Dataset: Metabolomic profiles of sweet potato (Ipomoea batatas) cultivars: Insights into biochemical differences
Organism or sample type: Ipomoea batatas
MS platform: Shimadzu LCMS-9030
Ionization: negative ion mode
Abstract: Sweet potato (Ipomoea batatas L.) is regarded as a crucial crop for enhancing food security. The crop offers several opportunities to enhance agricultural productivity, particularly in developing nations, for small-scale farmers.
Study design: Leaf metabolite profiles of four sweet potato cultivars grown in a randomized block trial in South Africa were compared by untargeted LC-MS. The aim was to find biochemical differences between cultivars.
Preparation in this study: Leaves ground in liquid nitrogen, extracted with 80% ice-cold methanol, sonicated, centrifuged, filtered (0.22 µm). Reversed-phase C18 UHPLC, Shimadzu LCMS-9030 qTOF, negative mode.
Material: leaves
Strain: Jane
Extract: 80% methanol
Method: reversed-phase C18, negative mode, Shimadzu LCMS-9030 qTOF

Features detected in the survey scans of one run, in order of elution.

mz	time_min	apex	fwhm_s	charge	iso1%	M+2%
589.2506	4.11	2.7e3	5	1	39	-
479.1177	4.11	2.2e3	5	1	36	-
515.3516	4.11	1.9e3	2	-	-	-
359.1624	4.11	1.8e3	4	-	-	-
451.0885	4.11	1.5e3	5	-	-	-
493.1116	4.11	1.3e3	5	-	-	-
813.2305	4.11	1.2e3	3	1	51	-
857.3503	4.11	9.8e2	4	-	-	-
847.2570	4.11	1.1e3	3	-	-	-
457.2091	4.11	1.1e3	7	-	-	-
491.0881	4.11	1.1e3	4	-	-	-
611.2353	4.11	9.7e2	4	-	-	-
250.0648	4.11	9.1e2	5	-	-	-
519.1888	4.11	2.3e3	5	-	-	-
509.1065	4.11	2.2e3	5	-	-	-
546.2643	4.11	1.7e3	4	-	-	-
847.3081	4.11	1.5e3	3	-	-	-
935.4358	4.11	1.3e3	5	-	-	-
779.3198	4.11	9.6e2	3	-	-	-
637.2505	4.12	3.0e3	6	1	39	-
411.1304	4.12	1.6e3	4	-	-	-
163.0762	4.12	1.5e3	3	-	-	-
289.0738	4.12	1.1e3	5	-	-	-
470.1751	4.12	9.3e2	7	-	-	-
845.2501	4.12	2.8e3	4	1	43	-
367.1406	4.12	2.7e3	5	-	-	-
950.2440	4.12	1.1e3	5	1	75	-
701.2169	4.12	9.7e2	3	-	-	-
625.1584	4.13	3.3e3	6	-	-	-
581.2159	4.13	2.8e3	6	1	33	-
551.2631	4.13	2.2e3	8	-	-	-
547.2764	4.13	2.2e3	5	1	49	-
869.3461	4.13	2.2e3	4	1	55	-
373.0933	4.13	1.8e3	4	-	-	-
604.3074	4.13	1.8e3	1	-	-	-
605.3172	4.13	1.7e3	8	-	-	-
435.1283	4.13	1.5e3	5	-	-	-
524.1938	4.13	1.1e3	3	-	-	-
407.1906	4.13	9.0e2	4	-	-	-
502.2389	4.13	8.8e2	8	-	-	-
431.1934	4.13	9.9e2	10	-	-	-
671.2004	4.13	8.9e2	4	-	-	-
301.0848	4.13	1.6e3	5	-	-	-
481.1733	4.13	1.5e3	9	-	-	-
845.3830	4.13	1.2e3	5	-	-	-
601.1952	4.13	1.2e3	4	-	-	-
414.2229	4.13	1.1e3	5	-	-	-
591.1755	4.13	1.1e3	7	-	-	-
507.1876	4.13	9.4e2	13	-	-	-
703.1328	4.13	9.2e2	15	-	-	-
531.1505	4.14	2.0e3	4	-	-	-
604.3015	4.14	1.6e3	5	-	-	-
515.6633	4.14	1.0e3	2	-	-	-
523.2177	4.14	9.3e2	4	-	-	-
594.2819	4.14	1.6e3	4	-	-	-
377.1818	4.14	1.4e3	4	-	-	-
596.3002	4.14	1.2e3	3	-	-	-
641.2502	4.14	9.9e2	2	-	-	-
555.2084	4.14	1.8e3	7	-	-	-
391.1978	4.14	1.7e3	6	-	-	-
595.1382	4.14	1.1e3	4	-	-	-
349.1869	4.14	1.1e3	4	-	-	-
535.1122	4.14	1.0e3	3	-	-	-
638.2914	4.14	9.7e2	11	-	-	-
625.2418	4.14	9.1e2	4	-	-	-
823.5571	4.15	3.2e3	5	1	51	-
567.2102	4.15	2.1e3	7	-	-	-
621.2978	4.15	1.7e3	3	-	-	-
441.1760	4.15	1.5e3	5	-	-	-
433.2447	4.15	1.4e3	9	-	-	-
525.1618	4.15	1.2e3	4	-	-	-
289.1112	4.15	1.1e3	7	-	-	-
626.1620	4.15	9.9e2	6	-	-	-
477.1752	4.15	2.4e3	5	-	-	-
411.1657	4.15	2.2e3	5	1	27	-
592.2590	4.15	1.0e3	3	-	-	-
829.3141	4.15	9.6e2	4	-	-	-
611.2106	4.15	9.1e2	3	-	-	-
415.1979	4.16	3.2e3	5	-	-	-
469.2205	4.16	1.7e3	5	-	-	-
191.0195	4.16	1.5e3	15	-	-	-
536.1874	4.16	1.4e3	6	-	-	-
667.3062	4.16	1.5e3	2	-	-	-
610.2054	4.16	1.3e3	4	-	-	-
557.1924	4.16	1.2e3	5	-	-	-
641.2405	4.16	1.1e3	2	-	-	-
566.2144	4.16	1.0e3	3	-	-	-
727.3519	4.16	9.5e2	6	-	-	-
639.3049	4.16	9.3e2	2	2	84	-
374.1905	4.17	3.4e3	5	-	-	-
516.2562	4.17	2.6e3	3	-	-	-
459.1876	4.17	2.6e3	5	-	-	-
480.2537	4.17	2.4e3	5	-	-	-
673.3083	4.17	1.7e3	4	-	-	-
333.1098	4.17	1.6e3	4	-	-	-
682.2810	4.17	2.9e3	10	1	53	-
596.8117	4.17	2.5e3	5	2	44	-
725.3415	4.17	2.3e3	4	1	47	-
637.2884	4.17	2.0e3	12	-	-	-
617.2629	4.17	1.1e3	5	-	-	-
724.2256	4.17	1.1e3	1	-	-	-
679.5044	4.17	1.1e3	5	-	-	-
398.1947	4.17	9.1e2	4	-	-	-
418.1910	4.17	2.1e3	4	-	-	-
677.3263	4.17	2.0e3	5	-	-	-
640.3387	4.17	2.0e3	3	2	69	-
604.2144	4.17	1.7e3	5	-	-	-
715.2639	4.17	1.3e3	2	-	-	-
425.1468	4.17	1.1e3	6	-	-	-
761.2688	4.17	9.3e2	6	-	-	-
516.2498	4.18	1.6e3	7	-	-	-
537.1995	4.18	1.5e3	5	-	-	-
677.2788	4.18	1.9e3	2	-	-	-
789.4845	4.18	1.4e3	3	-	-	-
621.3119	4.18	1.4e3	2	-	-	-
695.2953	4.18	1.3e3	4	-	-	-
589.2333	4.18	1.1e3	3	-	-	-
547.1822	4.18	1.0e3	4	-	-	-
389.2545	4.19	2.0e3	7	-	-	-
607.2983	4.19	2.0e3	8	1	34	-
741.4973	4.19	1.8e3	5	-	-	-
725.2423	4.19	1.4e3	4	-	-	-
537.2558	4.19	1.3e3	5	-	-	-
465.2706	4.19	1.2e3	5	-	-	-
725.2075	4.19	1.0e3	7	-	-	-
724.7880	4.19	8.8e2	2	-	-	-
423.1684	4.19	3.2e3	5	-	-	-
724.3405	4.19	2.1e3	2	-	-	-
661.2158	4.19	1.7e3	5	-	-	-
515.3476	4.19	1.2e3	2	-	-	-
724.1385	4.19	1.1e3	4	-	-	-
776.4770	4.19	1.1e3	4	-	-	-
724.6263	4.19	1.1e3	4	-	-	-
759.4797	4.19	1.1e3	4	-	-	-
836.3466	4.19	9.5e2	5	-	-	-
596.3098	4.19	3.5e3	4	-	-	-
887.4512	4.19	2.3e3	5	1	50	-
515.2320	4.19	1.9e3	7	-	-	-
659.2382	4.19	1.6e3	3	-	-	-
791.4915	4.20	3.1e3	5	1	45	-
466.1811	4.20	2.2e3	5	-	-	-
619.2045	4.20	2.2e3	6	1	53	-
593.2645	4.20	1.7e3	2	-	-	-
711.3972	4.20	1.6e3	5	1	57	-
647.2896	4.20	1.0e3	2	-	-	-
740.4944	4.20	3.5e3	5	-	-	-
835.3447	4.20	1.8e3	5	-	-	-
707.2082	4.20	1.2e3	5	-	-	-
723.7597	4.20	1.2e3	1	-	-	-
715.6123	4.20	1.1e3	2	-	-	-
775.4736	4.21	2.7e3	5	-	-	-
989.6228	4.21	2.5e3	3	1	64	-
424.1711	4.21	1.0e3	6	-	-	-
725.0042	4.21	1.0e3	2	-	-	-
724.6642	4.21	2.6e3	3	-	-	-
717.4781	4.21	1.8e3	5	-	-	-
595.2792	4.22	2.6e3	12	-	-	-
275.1137	4.22	2.1e3	4	-	-	-
533.2037	4.22	2.1e3	5	-	-	-
675.2687	4.22	1.7e3	20	-	-	-
677.2513	4.22	1.5e3	6	-	-	-
723.7847	4.22	9.6e2	2	-	-	-
773.4951	4.22	9.2e2	5	-	-	-
734.2949	4.22	8.9e2	4	-	-	-
408.1206	4.22	3.0e3	5	-	-	-
706.2085	4.22	2.5e3	5	-	-	-
677.3178	4.22	1.6e3	2	-	-	-
549.2547	4.22	1.0e3	2	-	-	-
483.1322	4.22	1.0e3	5	-	-	-
617.2245	4.22	2.5e3	4	-	-	-
319.1667	4.22	2.2e3	4	1	26	-
459.2610	4.22	2.0e3	6	-	-	-
723.6311	4.22	1.6e3	1	-	-	-
313.1156	4.22	1.0e3	5	-	-	-
623.2601	4.23	2.8e3	6	-	-	-
701.2656	4.23	2.0e3	4	-	-	-
312.1203	4.23	1.8e3	5	-	-	-
735.2937	4.23	1.2e3	3	-	-	-
549.2435	4.23	1.2e3	1	-	-	-
595.2048	4.23	1.2e3	5	-	-	-
723.3264	4.23	1.0e3	4	-	-	-
623.3294	4.23	1.0e3	5	-	-	-
733.2910	4.23	2.0e3	4	-	-	-
843.4247	4.23	1.5e3	7	-	-	-
438.1581	4.23	1.2e3	4	-	-	-
746.2765	4.23	1.1e3	5	-	-	-
691.2638	4.23	9.0e2	3	-	-	-
417.0654	4.24	3.0e3	5	1	27	-
569.2246	4.24	2.4e3	11	1	40	-
605.2235	4.24	2.2e3	7	-	-	-
649.3064	4.24	1.8e3	6	-	-	-
707.2917	4.24	1.7e3	8	1	53	-
571.2365	4.24	1.7e3	7	-	-	-
441.1696	4.24	1.4e3	4	-	-	-
437.1457	4.24	1.0e3	6	-	-	-
551.2617	4.24	1.0e3	1	-	-	-
675.3246	4.24	8.8e2	5	-	-	-
335.1174	4.24	1.8e3	5	-	-	-
557.2608	4.24	1.8e3	5	1	36	-
291.0912	4.24	1.2e3	5	-	-	-
659.2727	4.24	1.1e3	11	-	-	-
525.2354	4.24	1.0e3	6	-	-	-
591.2516	4.24	9.8e2	4	-	-	-
559.1835	4.24	3.5e3	6	-	-	-
453.2254	4.24	1.8e3	5	-	-	-
289.1087	4.24	1.7e3	5	-	-	-
639.2675	4.24	1.0e3	4	-	-	-
620.2813	4.25	3.3e3	6	-	-	-
535.2562	4.25	3.1e3	4	1	28	-
513.2021	4.25	3.1e3	8	1	33	-
511.2553	4.25	2.1e3	4	1	32	-
745.2726	4.25	2.0e3	8	-	-	-
618.2272	4.25	1.4e3	4	-	-	-
685.2502	4.25	9.9e2	7	-	-	-
604.2919	4.25	9.7e2	4	-	-	-
643.2392	4.25	1.5e3	8	1	40	-
561.2749	4.25	1.4e3	7	-	-	-
687.2625	4.25	1.0e3	5	-	-	-
596.2799	4.25	8.8e2	9	-	-	-
753.2962	4.25	2.3e3	7	-	-	-
489.1672	4.25	1.6e3	5	-	-	-
429.2049	4.25	1.4e3	6	-	-	-
560.1866	4.25	1.3e3	6	-	-	-
711.2918	4.25	9.2e2	5	-	-	-
591.2063	4.26	1.4e3	8	-	-	-
529.0599	4.26	1.3e3	2	-	-	-
501.2350	4.26	2.3e3	17	1	38	-
727.2495	4.26	1.3e3	11	-	-	-
699.2685	4.26	9.6e2	3	-	-	-
603.2895	4.27	2.4e3	5	-	-	-
523.2168	4.27	2.1e3	6	-	-	-
671.1333	4.27	2.0e3	4	-	-	-
805.3309	4.27	1.4e3	5	1	49	-
574.2809	4.27	1.0e3	1	-	-	-
515.6237	4.27	1.0e3	1	-	-	-
549.3291	4.27	9.9e2	7	-	-	-
373.2601	4.27	8.8e2	8	-	-	-
617.2625	4.27	2.2e3	6	-	-	-
473.2310	4.27	2.2e3	5	1	41	-
576.1702	4.27	2.0e3	4	-	-	-
574.3169	4.27	1.9e3	2	2	36	-
701.2615	4.27	1.4e3	4	-	-	-
457.2456	4.27	1.2e3	9	-	-	-
421.2081	4.27	1.1e3	4	-	-	-
754.3016	4.27	1.1e3	6	-	-	-
521.2053	4.27	1.0e3	7	-	-	-
573.7263	4.27	1.0e3	2	-	-	-
409.1193	4.27	9.4e2	5	-	-	-
561.1981	4.28	2.3e3	6	-	-	-
703.2594	4.28	1.4e3	9	-	-	-
617.1920	4.28	1.3e3	6	-	-	-
551.1559	4.28	1.1e3	4	-	-	-
576.2541	4.28	3.5e3	7	-	-	-
595.1445	4.28	3.3e3	5	1	49	-
677.2812	4.28	1.7e3	13	-	-	-
713.3071	4.28	1.4e3	5	-	-	-
697.3086	4.28	1.3e3	7	-	-	-
555.1510	4.28	8.8e2	5	-	-	-
597.1590	4.28	2.4e3	4	1	41	-
743.3503	4.28	1.7e3	5	-	-	-
457.1764	4.29	3.5e3	6	1	29	-
574.3061	4.29	2.8e3	2	-	-	-
547.3131	4.29	1.8e3	6	-	-	-
641.2461	4.29	1.7e3	5	-	-	-
593.2242	4.29	1.2e3	5	-	-	-
618.2661	4.29	9.8e2	6	-	-	-
551.2590	4.29	9.0e2	2	-	-	-
503.1894	4.29	2.2e3	4	-	-	-
590.1973	4.29	2.0e3	4	-	-	-
532.1807	4.29	9.1e2	3	-	-	-
601.2780	4.30	1.0e3	2	-	-	-
562.2012	4.30	1.0e3	5	-	-	-
573.4078	4.30	1.0e3	3	-	-	-
631.2468	4.30	9.0e2	2	-	-	-
597.2205	4.31	2.7e3	6	1	47	-
611.1784	4.31	1.8e3	10	-	-	-
673.2534	4.31	1.6e3	11	-	-	-
611.3400	4.31	1.6e3	5	-	-	-
657.2579	4.31	1.2e3	7	-	-	-
545.2030	4.31	2.5e3	6	1	39	-
467.1981	4.31	2.0e3	2	-	-	-
950.8655	4.31	1.3e3	2	-	-	-
290.1075	4.31	1.2e3	5	-	-	-
701.2766	4.31	1.0e3	3	-	-	-
566.2146	4.31	1.3e3	5	-	-	-
623.2270	4.31	1.3e3	4	-	-	-
503.1831	4.31	1.3e3	6	-	-	-
160.0798	4.31	1.2e3	5	-	-	-
699.2686	4.31	1.1e3	6	-	-	-
475.1528	4.32	2.0e3	5	-	-	-
950.8389	4.32	1.6e3	2	-	-	-
709.3951	4.32	1.4e3	5	2	105	-
610.2029	4.32	1.9e3	5	-	-	-
903.6675	4.32	1.8e3	5	1	61	-
305.0605	4.32	1.7e3	4	-	-	-
967.6658	4.32	1.3e3	5	-	-	-
648.2221	4.32	1.2e3	7	1	58	-
516.2580	4.32	9.0e2	2	-	-	-
711.3595	4.33	2.1e3	6	-	-	-
566.2386	4.33	9.8e2	5	-	-	-
695.2912	4.33	8.8e2	4	-	-	-
565.2091	4.33	3.0e3	5	-	-	-
733.2931	4.33	2.6e3	6	1	45	-
743.2583	4.33	2.4e3	5	1	45	-
773.3827	4.33	2.2e3	5	-	-	-
935.4361	4.33	1.9e3	6	1	54	-
467.1932	4.33	1.7e3	5	1	44	-
385.0273	4.33	1.6e3	4	-	-	-
404.9699	4.33	1.4e3	5	-	-	-
599.2158	4.33	9.0e2	5	-	-	-
557.2014	4.34	2.9e3	5	1	27	-
577.2301	4.34	2.2e3	6	-	-	-
622.2230	4.34	3.4e3	5	-	-	-
511.1827	4.34	3.0e3	4	1	32	-
390.1923	4.34	2.8e3	5	-	-	-
565.2345	4.34	2.5e3	5	-	-	-
943.6476	4.34	1.9e3	6	-	-	-
567.2569	4.34	1.6e3	7	-	-	-
648.2875	4.34	1.4e3	4	-	-	-
709.3445	4.34	3.1e3	7	1	39	-
209.1181	4.34	1.3e3	4	-	-	-
483.2247	4.34	1.0e3	3	-	-	-
643.2029	4.34	9.9e2	10	-	-	-
712.3633	4.34	9.3e2	5	-	-	-
966.6629	4.35	2.2e3	6	-	-	-
371.0323	4.35	1.3e3	5	-	-	-
351.0493	4.35	1.2e3	4	-	-	-
950.8784	4.35	1.1e3	2	-	-	-
679.2404	4.35	9.7e2	2	-	-	-
539.2276	4.35	9.6e2	5	-	-	-
387.2027	4.35	9.5e2	5	-	-	-
433.2079	4.35	2.4e3	9	-	-	-
571.2253	4.35	2.2e3	5	-	-	-
417.2136	4.35	2.1e3	6	1	25	-
949.8372	4.35	1.4e3	5	-	-	-
461.2030	4.35	9.5e2	7	-	-	-
603.3027	4.36	1.9e3	3	-	-	-
687.2323	4.36	1.4e3	6	-	-	-
679.2562	4.36	9.2e2	2	-	-	-
649.3069	4.36	2.1e3	7	-	-	-
669.2773	4.36	1.8e3	7	-	-	-
400.1817	4.36	1.4e3	5	-	-	-
707.3296	4.36	1.2e3	7	-	-	-
716.3026	4.36	3.6e3	4	-	-	-
494.2317	4.36	3.4e3	5	-	-	-
699.3283	4.36	1.2e3	4	-	-	-
484.2031	4.36	9.4e2	5	-	-	-
578.2710	4.37	2.8e3	5	-	-	-
490.2812	4.37	2.4e3	5	-	-	-
641.2622	4.37	1.3e3	4	-	-	-
662.2553	4.37	1.2e3	6	-	-	-
745.3656	4.37	9.2e2	9	-	-	-
456.2007	4.37	3.3e3	5	-	-	-
603.2478	4.37	1.2e3	2	-	-	-
665.4501	4.37	1.1e3	3	-	-	-
399.1793	4.38	3.4e3	7	-	-	-
603.2945	4.38	2.5e3	6	-	-	-
737.2852	4.38	1.2e3	5	-	-	-
678.2341	4.38	1.1e3	5	-	-	-
505.2288	4.38	1.0e3	11	-	-	-
483.2012	4.38	2.4e3	6	-	-	-
679.2985	4.38	2.3e3	7	1	41	-
665.4305	4.38	1.6e3	5	-	-	-
447.2237	4.38	1.5e3	5	-	-	-
689.2813	4.38	1.2e3	5	-	-	-
793.2412	4.38	1.1e3	6	-	-	-
572.2531	4.38	1.0e3	4	-	-	-
385.0940	4.38	9.1e2	8	-	-	-
717.2807	4.38	3.3e3	5	-	-	-
535.3174	4.38	1.7e3	8	-	-	-
453.2257	4.38	1.5e3	5	-	-	-
367.1533	4.38	1.4e3	7	-	-	-
688.2676	4.38	1.4e3	6	-	-	-
561.2867	4.38	1.2e3	4	-	-	-
581.2187	4.38	9.7e2	2	-	-	-
761.2953	4.39	2.1e3	5	-	-	-
457.2046	4.39	1.3e3	4	-	-	-
727.2647	4.39	1.2e3	3	-	-	-
485.1994	4.39	1.0e3	6	-	-	-
661.2522	4.39	2.7e3	19	-	-	-
583.2344	4.39	1.3e3	1	-	-	-
718.2818	4.39	1.3e3	5	-	-	-
507.2481	4.40	1.1e3	2	-	-	-
591.3034	4.40	9.9e2	9	-	-	-
437.2197	4.40	9.5e2	8	-	-	-
455.2279	4.40	2.0e3	5	-	-	-
499.2195	4.40	1.2e3	5	-	-	-
395.1388	4.40	2.0e3	6	-	-	-
453.2191	4.40	1.8e3	5	-	-	-
515.2321	4.40	1.2e3	6	-	-	-
723.3283	4.40	1.0e3	3	-	-	-
719.2895	4.40	9.7e2	4	-	-	-
657.3115	4.41	1.2e3	4	-	-	-
668.2940	4.41	1.2e3	7	-	-	-
687.2655	4.41	2.6e3	8	-	-	-
541.2657	4.41	2.0e3	6	-	-	-
501.2352	4.41	1.6e3	5	-	-	-
671.2378	4.41	1.5e3	7	1	56	-
653.1903	4.41	1.0e3	5	-	-	-
469.2292	4.42	2.1e3	6	1	31	-
